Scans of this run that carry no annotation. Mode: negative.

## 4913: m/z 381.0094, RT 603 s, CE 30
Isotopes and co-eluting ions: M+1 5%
strong (>30%): 217.003
medium (5-30%): 61.988 59.014 174.992 218.006
weak (<5%): 283.264 299.259

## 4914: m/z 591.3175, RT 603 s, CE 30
strong (>30%): 112.986 68.996
medium (5-30%): 61.988 226.987
weak (<5%): 465.254 555.301 59.014

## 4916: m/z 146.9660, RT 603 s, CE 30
strong (>30%): 61.988

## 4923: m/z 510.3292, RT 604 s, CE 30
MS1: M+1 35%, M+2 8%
strong (>30%): 61.988 59.014
medium (5-30%): 60.017 406.288
weak (<5%): 448.336 407.286 449.337

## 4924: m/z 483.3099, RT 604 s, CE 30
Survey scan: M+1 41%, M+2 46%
strong (>30%): 154.947 61.988 59.014
medium (5-30%): 172.958 155.947 236.992 141.017 78.919 112.986 237.994
weak (<5%): 194.982 87.008 73.029 325.187 314.870 358.988 113.061 346.053 105.978 97.066 76.054

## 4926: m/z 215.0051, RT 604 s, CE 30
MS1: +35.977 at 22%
strong (>30%): 59.014 174.992
medium (5-30%): 154.947
weak (<5%): 215.008

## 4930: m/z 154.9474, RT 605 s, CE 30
strong (>30%): 59.014 154.947
weak (<5%): 113.061 96.960 95.050 94.981 60.017 73.029 137.060

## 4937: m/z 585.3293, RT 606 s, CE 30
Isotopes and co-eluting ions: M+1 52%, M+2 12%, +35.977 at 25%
strong (>30%): 159.085
medium (5-30%): 160.087 196.994
weak (<5%): 59.014 61.988 284.268

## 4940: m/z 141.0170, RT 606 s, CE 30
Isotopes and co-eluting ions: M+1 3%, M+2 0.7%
strong (>30%): 59.014
weak (<5%): 60.017

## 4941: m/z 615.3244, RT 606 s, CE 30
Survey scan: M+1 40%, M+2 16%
strong (>30%): 226.987 465.253
medium (5-30%): 555.303 466.255 227.987 556.304 208.976 210.955
weak (<5%): 539.272 467.252 244.997 228.984 447.241 557.304 61.988

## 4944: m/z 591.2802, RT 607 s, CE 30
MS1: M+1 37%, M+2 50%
strong (>30%): 112.986 68.996
medium (5-30%): 226.987 61.988 465.253
weak (<5%): 555.304 59.014 466.256

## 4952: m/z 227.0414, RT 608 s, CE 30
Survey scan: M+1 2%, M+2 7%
strong (>30%): 59.014
weak (<5%): 167.020 60.017

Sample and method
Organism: Homo sapiens
Mass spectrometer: Thermo Q Exactive Orbitrap
Clinical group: treatment-resistant depression
Material: blood serum
This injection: sample source: Blood serum; treatment: D; chromatography: Reversed phase; ACQUITY UPLC BEH C18 (50 x 2.1 mm, 1.7 µm)
Dataset: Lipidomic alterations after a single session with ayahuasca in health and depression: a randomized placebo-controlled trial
